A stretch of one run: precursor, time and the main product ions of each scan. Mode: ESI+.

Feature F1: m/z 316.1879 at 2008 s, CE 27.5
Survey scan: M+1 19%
91.951 5
118.035 3
140.006 3
143.933 3
196.117 3
316.189 100

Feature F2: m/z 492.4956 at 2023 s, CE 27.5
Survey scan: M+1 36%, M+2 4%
66.917 4
68.889 3
81.884 5
91.950 8
354.082 5
391.822 5
492.498 100

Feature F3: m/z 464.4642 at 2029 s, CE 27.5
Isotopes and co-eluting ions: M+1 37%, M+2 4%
55.001 3
55.948 3
78.106 3
91.953 7
135.178 4
464.466 100

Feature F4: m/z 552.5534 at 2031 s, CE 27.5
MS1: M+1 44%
52.015 1
57.070 1
91.950 3
138.015 1
155.879 2
492.498 100
492.557 1
519.457 2

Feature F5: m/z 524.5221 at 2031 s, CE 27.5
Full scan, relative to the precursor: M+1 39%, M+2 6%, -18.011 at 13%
51.987 1
77.976 1
91.952 2
97.975 2
198.007 1
232.999 1
346.822 2
367.347 2
378.851 2
405.838 2
464.466 100
464.522 2
471.438 2
524.523 2

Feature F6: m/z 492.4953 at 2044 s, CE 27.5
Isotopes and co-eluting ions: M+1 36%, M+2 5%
54.981 4
91.954 9
97.089 5
492.497 100

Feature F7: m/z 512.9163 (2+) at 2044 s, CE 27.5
73.165 32
90.977 45
91.948 42
91.953 100
149.587 43
226.953 61
240.969 70
416.798 43
466.804 40
489.256 52
813.341 48

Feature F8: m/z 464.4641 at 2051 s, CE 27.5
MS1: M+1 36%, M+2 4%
91.954 10
261.258 4
379.965 5
464.465 100

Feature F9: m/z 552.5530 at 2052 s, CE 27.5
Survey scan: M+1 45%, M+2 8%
54.719 2
54.722 5
58.225 1
61.670 1
81.864 2
82.846 2
91.952 5
188.240 2
492.498 100

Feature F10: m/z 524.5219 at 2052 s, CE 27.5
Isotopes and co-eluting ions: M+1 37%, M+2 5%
51.023 1
91.950 3
92.054 2
266.938 2
447.448 2
464.414 1
464.466 100

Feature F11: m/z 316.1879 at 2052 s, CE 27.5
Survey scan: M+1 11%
50.988 3
62.982 3
68.046 4
91.951 6
109.052 3
201.764 4
256.264 4
316.189 100

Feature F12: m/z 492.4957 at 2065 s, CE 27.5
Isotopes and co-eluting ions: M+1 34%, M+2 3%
77.088 4
91.950 12
116.125 4
145.937 4
273.274 5
362.284 5
492.498 100

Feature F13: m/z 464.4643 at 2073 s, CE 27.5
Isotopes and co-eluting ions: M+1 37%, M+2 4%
59.943 3
91.948 5
91.954 7
129.095 3
153.044 3
301.800 4
332.270 3
351.862 4
370.125 4
389.228 3
409.990 4
464.466 100

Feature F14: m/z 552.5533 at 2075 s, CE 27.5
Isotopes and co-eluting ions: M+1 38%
66.956 1
91.952 3
107.946 1
201.789 2
492.498 100
492.558 2

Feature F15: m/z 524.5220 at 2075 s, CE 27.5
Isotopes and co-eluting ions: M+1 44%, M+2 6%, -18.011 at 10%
73.006 1
91.951 2
405.840 2
414.371 2
464.466 100
464.520 1

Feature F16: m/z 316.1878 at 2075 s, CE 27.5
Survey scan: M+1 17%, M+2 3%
91.951 5
137.919 3
260.125 4
277.960 3
316.189 100

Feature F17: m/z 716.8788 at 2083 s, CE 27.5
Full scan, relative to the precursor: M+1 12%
51.897 26
89.090 37
91.951 74
226.953 100
240.967 88
268.266 36
465.302 37
678.628 38

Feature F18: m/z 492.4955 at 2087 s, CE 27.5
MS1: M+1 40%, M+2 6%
91.949 10
91.954 11
119.067 5
374.258 7
466.218 6
492.497 100

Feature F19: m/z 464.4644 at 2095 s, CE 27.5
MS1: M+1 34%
91.951 10
179.054 4
377.241 5
464.466 100

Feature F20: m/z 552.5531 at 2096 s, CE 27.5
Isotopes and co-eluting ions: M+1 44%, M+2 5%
62.059 2
70.003 1
91.952 4
238.129 2
492.497 100
552.547 2

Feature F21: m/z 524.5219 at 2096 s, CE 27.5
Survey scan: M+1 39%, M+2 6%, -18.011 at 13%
78.975 2
91.952 2
329.287 2
464.466 100
524.523 4

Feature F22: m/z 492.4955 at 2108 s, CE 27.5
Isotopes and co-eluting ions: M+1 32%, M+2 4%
88.060 4
91.950 13
91.955 5
111.888 4
237.963 5
467.896 5
473.964 5
492.498 100

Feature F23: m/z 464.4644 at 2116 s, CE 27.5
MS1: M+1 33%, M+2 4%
56.016 3
64.968 3
91.954 11
122.051 3
186.131 4
213.024 3
411.243 4
464.465 100

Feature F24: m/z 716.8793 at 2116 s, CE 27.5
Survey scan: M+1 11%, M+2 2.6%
59.081 26
64.953 27
66.932 26
91.949 100
92.967 31
95.994 28
138.069 35
226.952 61
240.968 74
339.309 31
559.191 38

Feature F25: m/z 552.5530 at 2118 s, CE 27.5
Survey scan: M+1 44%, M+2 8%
91.952 5
342.005 1
492.497 100
552.551 2

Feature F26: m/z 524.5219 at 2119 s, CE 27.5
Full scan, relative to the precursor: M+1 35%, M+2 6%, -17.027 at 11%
57.921 1
58.011 1
91.952 2
175.847 1
240.089 1
464.415 1
464.466 100

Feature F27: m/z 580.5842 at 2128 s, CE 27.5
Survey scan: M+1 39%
81.989 2
91.951 7
182.872 2
226.953 3
240.968 3
271.140 2
520.529 100
520.594 2

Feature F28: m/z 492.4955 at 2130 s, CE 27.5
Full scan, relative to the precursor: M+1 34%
65.952 4
76.016 4
82.006 4
91.951 11
129.981 4
205.807 5
426.095 5
429.056 5
447.348 6
492.497 100

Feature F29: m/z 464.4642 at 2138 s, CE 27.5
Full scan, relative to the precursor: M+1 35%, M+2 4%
91.952 8
91.974 3
123.998 4
341.244 4
464.466 100

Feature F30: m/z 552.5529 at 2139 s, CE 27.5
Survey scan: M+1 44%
91.949 3
91.954 2
92.053 2
126.026 1
234.780 1
492.497 100

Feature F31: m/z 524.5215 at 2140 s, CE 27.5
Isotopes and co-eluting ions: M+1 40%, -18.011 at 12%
91.950 3
125.990 1
250.044 1
464.466 100

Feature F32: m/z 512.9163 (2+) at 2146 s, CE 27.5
74.240 39
91.953 100
101.145 36
163.006 46
172.980 47
189.344 38
223.761 49
362.593 43
761.143 46
984.441 43

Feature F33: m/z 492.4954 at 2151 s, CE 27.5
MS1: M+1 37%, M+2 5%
50.959 3
73.101 5
91.949 9
91.954 8
127.111 4
176.966 6
316.152 4
492.498 100

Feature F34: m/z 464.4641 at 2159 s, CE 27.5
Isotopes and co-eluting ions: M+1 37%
51.607 5
69.607 3
73.273 3
90.308 3
102.515 3
115.216 3
122.752 3
170.328 4
211.569 3
464.465 100

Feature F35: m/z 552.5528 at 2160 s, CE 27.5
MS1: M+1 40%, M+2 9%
58.890 1
91.950 4
300.026 2
325.917 1
478.110 1
492.497 100
495.690 2
552.545 2

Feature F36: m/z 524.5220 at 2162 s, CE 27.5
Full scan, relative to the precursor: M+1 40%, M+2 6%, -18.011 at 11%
65.892 1
91.951 4
92.052 2
135.987 2
346.822 2
378.857 1
464.466 100

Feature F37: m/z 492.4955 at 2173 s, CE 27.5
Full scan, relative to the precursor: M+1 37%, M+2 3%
91.951 13
283.874 5
342.966 6
389.810 6
439.460 5
440.451 5
492.498 100

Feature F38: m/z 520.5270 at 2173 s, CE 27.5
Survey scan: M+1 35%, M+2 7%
78.997 12
87.974 9
91.953 18
113.139 9
118.049 9
138.899 10
186.023 11
422.827 10
520.529 100

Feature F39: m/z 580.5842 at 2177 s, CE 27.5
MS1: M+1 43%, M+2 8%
68.016 2
88.961 2
91.951 7
199.063 2
270.252 2
274.995 2
489.227 2
520.450 3
520.529 100

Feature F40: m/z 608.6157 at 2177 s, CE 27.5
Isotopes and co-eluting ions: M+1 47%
54.944 2
60.951 5
91.952 10
283.697 3
548.560 100
557.798 3
604.713 3

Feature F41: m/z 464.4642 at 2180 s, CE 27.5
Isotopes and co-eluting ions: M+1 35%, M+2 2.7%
65.948 3
91.950 7
321.667 4
464.466 100

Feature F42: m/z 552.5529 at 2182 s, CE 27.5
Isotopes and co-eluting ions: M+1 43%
91.952 4
94.073 1
130.964 1
136.821 1
164.139 1
290.255 1
419.482 1
492.497 100

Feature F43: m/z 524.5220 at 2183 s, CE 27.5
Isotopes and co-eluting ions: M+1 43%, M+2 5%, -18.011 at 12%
59.908 1
91.952 3
92.053 1
97.102 1
314.797 2
316.781 1
423.846 1
432.835 1
464.415 1
464.466 100
524.519 2

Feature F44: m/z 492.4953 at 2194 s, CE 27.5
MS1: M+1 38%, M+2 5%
51.936 3
73.910 3
91.953 9
354.831 5
454.709 4
492.497 100

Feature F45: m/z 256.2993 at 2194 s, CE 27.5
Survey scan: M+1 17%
60.081 1
256.301 100

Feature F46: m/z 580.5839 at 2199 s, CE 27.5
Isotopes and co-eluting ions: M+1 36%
73.078 2
91.951 6
99.895 2
139.029 2
171.030 2
226.953 2
315.216 2
520.449 5
520.528 100
520.588 2

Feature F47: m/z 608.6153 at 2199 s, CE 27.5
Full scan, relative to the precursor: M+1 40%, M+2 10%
60.951 5
62.972 3
91.951 9
278.758 3
548.560 100

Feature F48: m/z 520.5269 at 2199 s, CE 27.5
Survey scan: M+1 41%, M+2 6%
50.052 6
91.950 15
91.955 10
520.529 100

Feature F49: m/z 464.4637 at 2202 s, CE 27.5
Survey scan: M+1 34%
69.953 5
91.950 17
91.955 5
131.866 6
459.936 5
464.466 100

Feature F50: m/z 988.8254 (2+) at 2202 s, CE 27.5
158.964 11
172.981 9
226.952 100
240.968 57
362.928 47
376.942 52
412.032 8
430.915 35
444.928 53
478.465 7
572.050 7
768.918 7
855.467 8
1056.825 7

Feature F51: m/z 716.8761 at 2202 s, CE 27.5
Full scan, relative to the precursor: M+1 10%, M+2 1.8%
69.012 14
91.954 31
172.980 19
211.247 16
226.952 100
240.967 80
290.166 16
315.843 15
338.295 16
403.917 17
533.507 21
661.780 18

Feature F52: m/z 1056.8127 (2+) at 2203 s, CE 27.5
158.964 16
226.953 100
240.968 56
294.938 14
308.954 19
362.927 79
376.943 66
430.915 59
444.931 72
476.435 14
512.918 19
534.009 13
562.919 11
687.366 11

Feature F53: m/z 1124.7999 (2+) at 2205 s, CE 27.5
158.964 13
226.952 100
240.967 62
294.939 11
362.928 63
376.942 83
402.641 11
430.915 69
444.929 74
460.683 14
512.911 16
580.908 19
740.960 14
2174.247 21

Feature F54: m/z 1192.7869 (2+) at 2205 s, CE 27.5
226.952 80
240.968 63
362.926 73
376.943 63
430.916 100
444.931 85
512.914 28
566.894 26
580.906 33
908.718 25
966.724 24
1089.755 27
1205.130 32
2380.771 40

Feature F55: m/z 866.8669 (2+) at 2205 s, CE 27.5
171.316 9
226.952 55
240.603 11
240.967 100
246.391 11
254.984 26
376.943 47
390.961 30
444.932 15
458.946 16
615.996 14
797.713 16
931.344 15
1370.275 19

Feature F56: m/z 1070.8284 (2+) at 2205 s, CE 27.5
158.964 19
201.126 17
226.952 76
240.967 91
362.930 22
376.943 100
390.959 28
442.091 18
444.933 60
448.891 19
458.949 38
521.993 20
991.358 19
1209.518 22

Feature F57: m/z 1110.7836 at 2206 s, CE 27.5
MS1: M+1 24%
90.977 22
91.951 68
91.956 13
176.086 15
226.952 100
287.169 13
294.939 22
312.364 15
362.925 67
430.915 48
540.720 16

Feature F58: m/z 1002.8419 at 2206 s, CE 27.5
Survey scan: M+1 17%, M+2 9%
91.953 100
158.965 24
184.968 16
186.999 17
226.952 96
240.968 85
247.901 17
254.982 21
376.942 39
430.911 18
474.767 18
504.597 17
505.460 20
832.143 21

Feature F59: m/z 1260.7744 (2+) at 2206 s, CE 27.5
181.378 21
201.079 19
226.951 100
240.968 44
248.826 25
359.429 28
362.928 76
376.945 68
430.915 67
444.928 73
1269.130 37
1675.240 47
1803.260 39

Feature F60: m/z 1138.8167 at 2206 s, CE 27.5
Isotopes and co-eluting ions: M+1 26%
91.952 100
191.192 16
222.147 16
226.952 49
240.968 66
362.928 18
376.943 27
478.430 15
481.961 15
622.517 17
758.368 16
812.580 18
1051.721 16

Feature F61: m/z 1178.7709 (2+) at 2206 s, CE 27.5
178.051 16
226.952 69
341.749 22
362.928 59
430.913 100
498.906 26

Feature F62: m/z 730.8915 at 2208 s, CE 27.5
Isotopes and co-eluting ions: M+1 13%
64.817 22
67.282 21
91.952 100
96.196 25
140.205 24
158.729 20
240.969 29

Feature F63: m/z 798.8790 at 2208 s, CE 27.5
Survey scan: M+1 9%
91.949 100
91.955 73
114.933 39
146.862 40
186.779 60
226.951 51
240.968 80

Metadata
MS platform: Thermo Q Exactive Orbitrap
Run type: pooled QC
Sample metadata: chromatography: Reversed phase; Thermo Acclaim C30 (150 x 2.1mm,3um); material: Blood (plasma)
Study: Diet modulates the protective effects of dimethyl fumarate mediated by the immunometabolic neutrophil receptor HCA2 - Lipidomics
